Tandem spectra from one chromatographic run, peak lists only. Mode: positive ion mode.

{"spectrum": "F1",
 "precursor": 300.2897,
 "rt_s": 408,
 "peaks": [[300.286, 100], [283.257, 13], [263.231, 7], [282.276, 6], [281.240, 6], [95.083, 6], [281.264, 4], [211.168, 3], [111.117, 3], [264.245, 3], [169.121, 3], [221.218, 3], [239.235, 3], [245.215, 3], [183.136, 2], [165.124, 2], [111.046, 2], [181.149, 2], [235.254, 2], [284.272, 2], [243.219, 2], [223.197, 2], [151.111, 2], [151.156, 1], [107.084, 1], [241.212, 1], [97.095, 1], [123.119, 1], [225.220, 1], [93.067, 1], [139.152, 1], [240.247, 1], [261.243, 1], [119.081, 1], [180.142, 1], [99.120, 1]]}

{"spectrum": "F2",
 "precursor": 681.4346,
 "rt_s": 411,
 "peaks": [[681.434, 100], [679.467, 25], [678.482, 22], [679.439, 20], [679.393, 8], [367.151, 8], [337.115, 7], [351.254, 7], [365.152, 6], [133.106, 6], [327.230, 6], [259.175, 6], [98.981, 6], [207.101, 6], [197.096, 6], [494.317, 6], [497.243, 6], [292.086, 5], [677.397, 5], [153.075, 5], [387.299, 5], [677.466, 5], [139.076, 5], [255.182, 5], [184.074, 5], [242.083, 5], [451.310, 5], [517.363, 5], [233.160, 5], [484.249, 5], [637.426, 5], [289.202, 5], [393.294, 5], [201.158, 5], [230.139, 4], [449.328, 4]]}

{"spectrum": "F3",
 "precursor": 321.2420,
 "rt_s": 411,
 "peaks": [[319.235, 100], [172.031, 62], [181.121, 58], [305.257, 55], [95.089, 53], [309.099, 41], [275.198, 40], [97.101, 40], [277.210, 31], [303.239, 31], [261.182, 31], [319.210, 28], [121.104, 23], [217.133, 20], [259.211, 15]]}

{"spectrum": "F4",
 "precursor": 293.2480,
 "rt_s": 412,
 "peaks": [[293.250, 100], [95.081, 51], [109.101, 39], [123.118, 24], [223.164, 24], [145.098, 23], [261.224, 20], [177.165, 18], [107.083, 17], [121.099, 16], [161.136, 15], [139.106, 14], [94.077, 13], [163.117, 13], [267.289, 13], [81.067, 12], [249.162, 11], [174.130, 10], [149.129, 9], [165.131, 8], [111.112, 8], [243.216, 8], [219.162, 7], [138.094, 7], [175.151, 7], [255.214, 6]]}

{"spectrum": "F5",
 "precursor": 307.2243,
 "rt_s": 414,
 "peaks": [[307.223, 100], [305.207, 14], [251.202, 10], [305.266, 10], [305.173, 8], [169.087, 7], [265.176, 7], [276.170, 7], [261.212, 7], [109.103, 7], [224.172, 7], [290.173, 7], [203.119, 6], [289.140, 6], [175.151, 6], [197.095, 6], [121.103, 6], [291.159, 6], [241.043, 5], [263.197, 5], [193.123, 5], [289.190, 5], [207.096, 4], [289.253, 4], [260.215, 4], [201.133, 3], [178.163, 2]]}

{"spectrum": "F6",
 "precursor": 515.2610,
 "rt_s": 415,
 "peaks": [[515.261, 100], [513.350, 12], [395.310, 3], [223.204, 3], [241.222, 2], [117.087, 2], [453.352, 2], [397.268, 2], [205.201, 2], [259.162, 2], [411.302, 1], [393.298, 1], [435.319, 1], [149.131, 1], [334.218, 1], [499.343, 1], [512.340, 1], [353.252, 1], [454.338, 1], [259.200, 1], [228.241, 1], [503.301, 1], [313.212, 1], [400.296, 1], [275.175, 1], [111.082, 1], [224.206, 1], [118.096, 1], [227.242, 1], [314.282, 1], [183.201, 1], [435.402, 1], [215.129, 1], [303.152, 1], [173.011, 1], [177.168, 1]]}

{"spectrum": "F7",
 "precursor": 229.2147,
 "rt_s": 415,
 "peaks": [[229.212, 100], [126.148, 18], [95.085, 13], [149.150, 12], [95.102, 11], [207.997, 10], [139.109, 9], [193.148, 9], [135.128, 9], [117.088, 9], [81.066, 7], [205.182, 6], [157.089, 6], [109.096, 3]]}

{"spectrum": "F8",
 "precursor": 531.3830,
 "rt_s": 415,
 "peaks": [[531.384, 100], [529.347, 20], [235.133, 6], [391.349, 6], [469.340, 3], [201.165, 3], [137.095, 3], [189.125, 3], [207.174, 3], [451.309, 3], [229.114, 3], [511.331, 3], [528.375, 3], [433.376, 2], [229.159, 2], [371.231, 2], [259.156, 2], [479.314, 2], [245.112, 2], [202.126, 2], [221.194, 2], [392.347, 2], [231.144, 2], [231.178, 2], [261.177, 2], [136.076, 2], [205.120, 2], [528.438, 2], [232.145, 2], [323.245, 2], [169.100, 2], [237.116, 2], [177.131, 2], [206.129, 2], [114.101, 2], [375.253, 2]]}

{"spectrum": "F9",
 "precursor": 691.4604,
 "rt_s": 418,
 "peaks": [[691.458, 100], [689.447, 9], [689.409, 5], [365.125, 5], [184.071, 4], [259.170, 3], [331.241, 3], [455.349, 2], [391.209, 2], [362.229, 2], [135.075, 2], [275.161, 2], [318.172, 2], [629.432, 2], [321.177, 2], [121.107, 2], [687.394, 2], [251.115, 2], [167.105, 2], [109.102, 2], [237.245, 2], [276.059, 2], [347.209, 2], [348.262, 2], [643.430, 2], [177.108, 2], [491.323, 2], [493.246, 2], [243.173, 2], [435.330, 2], [452.267, 2], [323.202, 2], [355.274, 2], [363.228, 2], [454.333, 2], [239.147, 1]]}

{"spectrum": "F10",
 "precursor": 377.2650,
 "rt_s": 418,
 "peaks": [[377.260, 100], [195.125, 31], [149.062, 24], [167.066, 23], [179.139, 21], [375.250, 18], [213.086, 18], [287.268, 17], [223.115, 15], [123.079, 15], [150.070, 15], [308.172, 15], [107.086, 15], [297.181, 13], [345.254, 13], [191.137, 12], [375.296, 12], [177.094, 11], [263.032, 11], [319.223, 10], [375.210, 10], [261.230, 7], [279.194, 4], [243.200, 3]]}

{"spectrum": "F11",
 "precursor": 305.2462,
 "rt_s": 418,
 "peaks": [[163.145, 100], [95.085, 66], [303.269, 63], [241.223, 57], [177.131, 56], [107.068, 47], [191.138, 40], [107.086, 37], [135.077, 37], [121.098, 36], [165.125, 36], [134.103, 35], [176.147, 35], [179.147, 34], [287.211, 34], [135.108, 33], [303.234, 33], [285.342, 30], [257.227, 29], [285.225, 27], [259.214, 25], [287.156, 24], [199.152, 20], [203.172, 20], [235.169, 12]]}

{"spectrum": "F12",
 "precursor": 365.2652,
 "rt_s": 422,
 "peaks": [[365.264, 100], [251.052, 10], [177.163, 7], [278.187, 7], [252.062, 7], [189.004, 6], [185.133, 6], [363.230, 6], [101.060, 6], [175.019, 6], [282.113, 5], [173.129, 5], [363.194, 5], [263.134, 5], [347.255, 5], [251.203, 4], [324.326, 4], [321.232, 4], [346.271, 4], [223.167, 3], [265.179, 3], [363.305, 3], [346.421, 2]]}

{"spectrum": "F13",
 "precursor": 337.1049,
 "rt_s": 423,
 "peaks": [[337.101, 100], [335.290, 9], [335.255, 8], [229.128, 4], [307.200, 4], [155.139, 3], [219.137, 3], [154.046, 3], [335.141, 3], [319.258, 2], [295.215, 2], [194.118, 2]]}

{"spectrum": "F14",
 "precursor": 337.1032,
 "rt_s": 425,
 "peaks": [[337.102, 100], [335.259, 24], [245.231, 6], [335.164, 5], [204.110, 5], [275.192, 4], [187.020, 4], [219.024, 4], [319.264, 4], [279.136, 4], [321.250, 3], [303.246, 2]]}

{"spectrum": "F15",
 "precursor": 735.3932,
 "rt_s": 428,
 "peaks": [[735.393, 100], [615.441, 11], [616.460, 4], [733.449, 4], [634.456, 2], [635.456, 2], [732.476, 2], [159.114, 2], [163.145, 1], [191.109, 1], [353.142, 1], [361.224, 1], [283.118, 1], [527.398, 1], [133.081, 1], [179.079, 1], [391.279, 1], [435.307, 1], [490.338, 1], [143.098, 1], [405.280, 1], [309.118, 1], [633.433, 1], [209.114, 1], [297.128, 1], [731.499, 1], [521.414, 1], [312.168, 1], [673.437, 1], [731.471, 1], [393.147, 1], [405.227, 1], [581.385, 1], [655.507, 1], [237.207, 1], [263.129, 1]]}

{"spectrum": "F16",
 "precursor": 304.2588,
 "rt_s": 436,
 "peaks": [[304.257, 100], [121.100, 12], [203.145, 8], [209.156, 7], [259.210, 7], [189.128, 5], [191.175, 5], [284.272, 5], [244.115, 5], [99.102, 4], [131.089, 4], [225.147, 4], [260.245, 3], [267.151, 3]]}

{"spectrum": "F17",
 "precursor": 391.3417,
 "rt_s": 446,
 "peaks": [[391.337, 100], [195.123, 94], [133.084, 58], [177.111, 28], [197.225, 16], [251.175, 16], [195.096, 15], [107.060, 14], [85.038, 14], [90.057, 14], [159.111, 12], [178.114, 12], [389.274, 12], [196.131, 11], [312.279, 11], [121.100, 11], [261.143, 11], [197.125, 10], [298.275, 10], [275.157, 9], [114.129, 9], [389.298, 9], [171.107, 8], [309.219, 8], [333.249, 7], [200.206, 7], [225.188, 7], [241.247, 6], [349.273, 5], [151.097, 4], [251.296, 3]]}

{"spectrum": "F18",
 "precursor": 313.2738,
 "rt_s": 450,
 "peaks": [[237.223, 100], [285.240, 87], [251.232, 82], [286.251, 76], [121.103, 73], [267.230, 53], [219.212, 51], [193.162, 50], [297.270, 47], [200.177, 47], [232.996, 44], [96.085, 44], [251.266, 43], [151.150, 42], [177.169, 39], [191.179, 39], [125.120, 38], [81.066, 38], [133.104, 37], [311.168, 37], [179.147, 36], [195.138, 36], [271.227, 36], [153.162, 35], [270.277, 35], [299.248, 35], [207.215, 34], [311.100, 34], [239.245, 33], [179.162, 32], [268.234, 32], [222.217, 31], [270.247, 31], [252.249, 28], [95.083, 27], [123.114, 27]]}

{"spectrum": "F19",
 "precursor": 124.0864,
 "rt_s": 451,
 "peaks": [[124.086, 100], [107.082, 10]]}

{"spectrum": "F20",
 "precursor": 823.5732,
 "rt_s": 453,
 "peaks": [[823.574, 100], [821.553, 3], [820.620, 2], [820.527, 2], [819.644, 1], [497.358, 1], [500.377, 1], [264.097, 1], [491.305, 1], [139.108, 1], [335.211, 1], [539.341, 1], [474.308, 1], [183.100, 1], [311.147, 1], [365.138, 1], [822.022, 1], [337.162, 1], [766.600, 1], [177.116, 1], [141.162, 1], [425.284, 1], [567.354, 1], [363.277, 1], [493.332, 1], [633.416, 1], [209.127, 1], [271.117, 1], [295.151, 1], [151.073, 1], [175.111, 1], [294.233, 1], [411.277, 1], [245.184, 1], [219.124, 1], [233.124, 1]]}

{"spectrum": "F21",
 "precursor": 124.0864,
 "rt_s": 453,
 "peaks": [[124.086, 100], [123.083, 7], [123.113, 6], [124.164, 2]]}

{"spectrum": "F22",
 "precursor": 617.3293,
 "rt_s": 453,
 "peaks": [[617.324, 100], [615.409, 17], [317.169, 14], [614.440, 7], [497.382, 7], [337.102, 5], [109.069, 4], [194.126, 4], [87.047, 4], [409.354, 4], [320.198, 4], [498.364, 4], [118.091, 4], [169.089, 4], [421.356, 4], [537.437, 3], [165.082, 3], [216.181, 3], [486.364, 3], [300.054, 3], [559.395, 3], [407.320, 3], [183.118, 3], [580.361, 3], [133.088, 3], [253.197, 3], [579.426, 3], [223.108, 3], [255.232, 3], [319.187, 3], [401.237, 3], [537.373, 3], [347.214, 3], [335.249, 3], [347.248, 3], [599.406, 3]]}

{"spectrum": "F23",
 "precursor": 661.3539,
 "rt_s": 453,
 "peaks": [[661.351, 100], [337.100, 17], [541.404, 10], [659.444, 7], [347.252, 7], [348.255, 5], [338.106, 4], [659.396, 3], [335.260, 2], [542.406, 2], [265.094, 2], [329.153, 2], [581.456, 2], [219.133, 2], [659.282, 2], [361.203, 2], [365.136, 2], [429.253, 2], [132.098, 2], [336.213, 2], [459.297, 2], [237.142, 2], [336.187, 2], [453.336, 2], [320.190, 2], [582.392, 2], [207.094, 2], [657.434, 2], [161.134, 2], [344.319, 2], [391.194, 2], [403.241, 2], [659.330, 2], [242.277, 2], [216.147, 2], [352.306, 2]]}

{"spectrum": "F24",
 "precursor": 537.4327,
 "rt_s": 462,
 "peaks": [[537.440, 100], [133.076, 65], [177.103, 63], [327.195, 50], [535.376, 40], [327.222, 29], [85.097, 28], [177.132, 26], [371.131, 25], [89.056, 24], [343.317, 22], [309.187, 21], [371.096, 21], [87.050, 19], [221.144, 17], [299.069, 16], [227.128, 15], [449.378, 14], [111.119, 14], [117.085, 13], [115.077, 13], [297.080, 13], [299.286, 13], [273.195, 12], [97.097, 12], [277.175, 12], [294.971, 12], [233.117, 11], [239.146, 11], [283.264, 11], [493.402, 11], [535.315, 11], [224.075, 11], [225.036, 11], [267.153, 10], [300.050, 10]]}

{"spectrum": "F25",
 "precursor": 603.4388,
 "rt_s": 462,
 "peaks": [[603.437, 100], [87.044, 13], [601.429, 13], [262.210, 8], [133.083, 7], [129.054, 7], [291.147, 7], [215.161, 6], [252.157, 6], [260.128, 6], [330.160, 6], [401.274, 6], [587.415, 6], [337.108, 5], [441.350, 5], [571.408, 5], [349.169, 5], [411.354, 5], [307.178, 5], [155.103, 5], [295.165, 5], [395.322, 5], [599.464, 5], [277.103, 4], [357.274, 4], [212.168, 4], [232.131, 4], [267.086, 4], [359.220, 4], [600.427, 4], [275.202, 4], [585.419, 4], [173.129, 4], [531.324, 4], [561.459, 4], [197.142, 4]]}

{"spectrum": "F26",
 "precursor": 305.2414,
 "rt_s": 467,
 "peaks": [[305.245, 100], [111.079, 18], [205.196, 14], [245.154, 14], [173.076, 9]]}

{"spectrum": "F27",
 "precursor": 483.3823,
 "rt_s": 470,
 "peaks": [[481.362, 100], [481.281, 13], [100.112, 11], [261.146, 10], [97.098, 9], [220.141, 9], [278.201, 9], [161.106, 9], [480.302, 9], [229.166, 8], [372.204, 8], [249.107, 8], [481.488, 8], [463.332, 8], [224.145, 7], [171.092, 7], [307.288, 7], [385.229, 7], [467.271, 7], [259.155, 7], [191.096, 7], [436.408, 7], [210.161, 7], [412.302, 6], [424.229, 6], [207.100, 6], [260.899, 6], [465.381, 6], [426.396, 6], [422.295, 6], [464.379, 6], [481.210, 6], [251.217, 6], [464.411, 6], [468.348, 6], [480.348, 6]]}

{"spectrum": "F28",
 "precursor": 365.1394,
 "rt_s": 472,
 "peaks": [[365.135, 100], [247.242, 6], [280.040, 6], [225.142, 6], [124.051, 6], [183.110, 5], [305.132, 5], [177.094, 5], [306.172, 5], [363.229, 5], [226.145, 5], [305.161, 3], [363.287, 3], [193.115, 2]]}

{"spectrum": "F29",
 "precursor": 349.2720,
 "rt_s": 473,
 "peaks": [[349.269, 100], [123.124, 11], [169.089, 10], [99.047, 9], [115.076, 9], [347.250, 8], [189.092, 8], [347.287, 7], [291.184, 7], [270.258, 6], [347.169, 6], [333.238, 6]]}

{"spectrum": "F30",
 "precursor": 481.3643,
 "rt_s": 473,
 "peaks": [[481.362, 100], [479.340, 15], [280.270, 13], [243.113, 10], [444.387, 7], [126.140, 7], [159.061, 6], [99.044, 6], [463.406, 6], [318.295, 6], [241.221, 6], [256.228, 6], [479.220, 6], [479.247, 6], [292.204, 6], [443.267, 6], [255.114, 6], [129.054, 5], [165.086, 5], [197.092, 5], [298.133, 5], [461.183, 5], [251.197, 5], [259.173, 5], [105.067, 5], [163.144, 5], [213.111, 5], [85.030, 5], [465.344, 5], [255.229, 5], [117.090, 5], [425.366, 5], [235.129, 4], [387.333, 4], [344.230, 4], [183.136, 4]]}

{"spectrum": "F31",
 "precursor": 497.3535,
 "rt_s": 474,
 "peaks": [[381.279, 100], [495.373, 67], [382.271, 65], [179.111, 58], [123.087, 50], [271.240, 45], [87.050, 42], [133.100, 41], [495.452, 39], [239.128, 38], [379.282, 38], [440.324, 37], [494.373, 37], [194.164, 36], [105.066, 35], [111.083, 34], [298.023, 33], [343.261, 33], [339.273, 32], [103.076, 31], [205.108, 31], [241.128, 29], [377.190, 28], [455.146, 28], [245.135, 27], [443.479, 27], [250.209, 26], [257.186, 26], [423.276, 26], [439.336, 26], [461.260, 26], [463.370, 26], [149.097, 25], [217.120, 25], [381.342, 25], [290.154, 25]]}

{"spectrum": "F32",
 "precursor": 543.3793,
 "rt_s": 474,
 "peaks": [[541.370, 100], [121.101, 62], [101.093, 60], [123.046, 60], [245.127, 60], [239.181, 58], [119.085, 56], [541.562, 55], [246.093, 48], [469.361, 48], [331.293, 45], [161.098, 44], [485.353, 43], [485.383, 42], [540.393, 40], [484.348, 40], [183.107, 39], [540.276, 39], [255.213, 37], [369.133, 37], [541.436, 37], [287.195, 36], [299.287, 36], [523.432, 36], [540.435, 36], [223.096, 35], [365.272, 35], [159.117, 34], [527.427, 33], [308.258, 32], [443.273, 32], [443.355, 32], [294.168, 31], [525.377, 31], [198.122, 29], [504.397, 29]]}

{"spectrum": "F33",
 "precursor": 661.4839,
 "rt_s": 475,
 "peaks": [[661.481, 100], [659.442, 9], [311.298, 5], [201.164, 4], [189.090, 3], [215.147, 3], [519.340, 3], [251.124, 3], [295.217, 3], [228.143, 3], [193.153, 3], [110.087, 3], [113.102, 3], [127.115, 3], [185.067, 3], [269.186, 3], [455.309, 3], [659.533, 3], [107.085, 3], [178.121, 3], [351.286, 3], [658.463, 3], [338.238, 3], [387.245, 2], [225.131, 2], [132.094, 2], [452.324, 2], [627.435, 2], [658.394, 2], [153.086, 2], [315.232, 2], [349.282, 2], [524.335, 2], [184.095, 2], [640.483, 2], [658.520, 2]]}

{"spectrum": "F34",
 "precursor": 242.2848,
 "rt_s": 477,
 "peaks": [[97.072, 100], [153.125, 99], [181.101, 89], [97.031, 83], [82.938, 74]]}

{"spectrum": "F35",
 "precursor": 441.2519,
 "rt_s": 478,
 "peaks": [[439.170, 100], [133.088, 65], [424.365, 57], [120.099, 55], [109.098, 50], [111.078, 45], [229.202, 43], [289.271, 42], [206.112, 41], [193.171, 38], [289.212, 38], [189.187, 38], [261.024, 38], [297.248, 38], [147.111, 37], [181.128, 37], [235.141, 37], [385.202, 37], [313.223, 36], [420.262, 36], [135.110, 35], [423.402, 35], [213.168, 35], [177.152, 34], [203.125, 33], [426.359, 33], [155.153, 32], [369.335, 32], [169.113, 31], [268.149, 31], [199.084, 27], [406.383, 26], [381.301, 26], [439.339, 26], [355.282, 25], [425.298, 16]]}

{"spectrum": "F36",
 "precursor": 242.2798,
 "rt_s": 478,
 "peaks": [[99.113, 100], [215.191, 94], [183.104, 91], [215.213, 80], [181.068, 74], [207.128, 74]]}

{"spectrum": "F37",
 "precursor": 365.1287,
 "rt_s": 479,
 "peaks": [[365.127, 100], [145.114, 20], [363.278, 20], [199.159, 19], [363.254, 19], [135.127, 15], [134.099, 14], [97.113, 14], [241.167, 14], [187.034, 14], [119.074, 13], [131.080, 13], [261.265, 13], [95.081, 13], [149.038, 13], [302.264, 12], [259.266, 12], [133.089, 12], [197.152, 12], [99.121, 11], [233.173, 11], [247.248, 10], [345.305, 10], [167.025, 10], [185.143, 10], [322.994, 10], [109.097, 9], [145.082, 8], [278.131, 8], [181.073, 8], [321.208, 8], [243.060, 7], [201.158, 6], [159.115, 5], [345.196, 4], [143.105, 2]]}

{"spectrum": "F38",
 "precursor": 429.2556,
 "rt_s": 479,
 "peaks": [[429.259, 100], [411.362, 10], [427.399, 9], [411.399, 8], [187.084, 7], [241.195, 7], [427.346, 7], [102.058, 7], [121.098, 7], [427.326, 7], [111.121, 7], [412.413, 7], [239.225, 6], [175.120, 6], [411.334, 6], [341.103, 5], [95.046, 5], [412.343, 5], [245.223, 5], [343.139, 5], [330.367, 5], [215.132, 4], [393.369, 4], [257.178, 4], [163.146, 4], [351.180, 4], [427.270, 4], [343.307, 4], [413.389, 4], [394.380, 4], [225.160, 4], [153.054, 4], [324.317, 3], [321.241, 3], [427.228, 3], [123.111, 3]]}

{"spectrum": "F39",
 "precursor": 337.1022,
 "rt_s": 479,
 "peaks": [[321.168, 100], [335.222, 78], [197.151, 73], [335.147, 70], [227.175, 68], [101.053, 66], [225.162, 61], [335.184, 61], [297.273, 60], [123.129, 54], [291.257, 54], [317.210, 51], [279.244, 50], [301.147, 50], [227.199, 49], [139.108, 48], [111.116, 47], [233.138, 47], [279.266, 47], [301.280, 47], [183.159, 45], [275.156, 43], [254.233, 42], [226.203, 39], [95.078, 38], [335.280, 36], [335.252, 34], [319.289, 33], [319.326, 24], [331.319, 24], [277.166, 20], [319.116, 19], [205.209, 13]]}

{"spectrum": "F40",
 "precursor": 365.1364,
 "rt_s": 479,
 "peaks": [[365.131, 100], [227.161, 18], [347.360, 14], [250.177, 12], [174.979, 12], [97.112, 12], [149.090, 10], [363.261, 9], [123.024, 9], [227.197, 9], [261.165, 9], [165.170, 8], [268.218, 8], [275.169, 8], [303.270, 8], [241.176, 8], [129.065, 7], [261.282, 7], [105.079, 7], [293.116, 7], [363.224, 6], [173.119, 6], [278.147, 6], [363.287, 6], [265.138, 6], [197.039, 6], [203.155, 5], [331.175, 5], [235.109, 4]]}

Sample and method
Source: Homo sapiens
Acquired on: maXis
Preparation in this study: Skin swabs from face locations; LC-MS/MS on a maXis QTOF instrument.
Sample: treatment: Colgate facial cleanser; time: day 1, 8 hours after first use; material: facial skin swab
Project: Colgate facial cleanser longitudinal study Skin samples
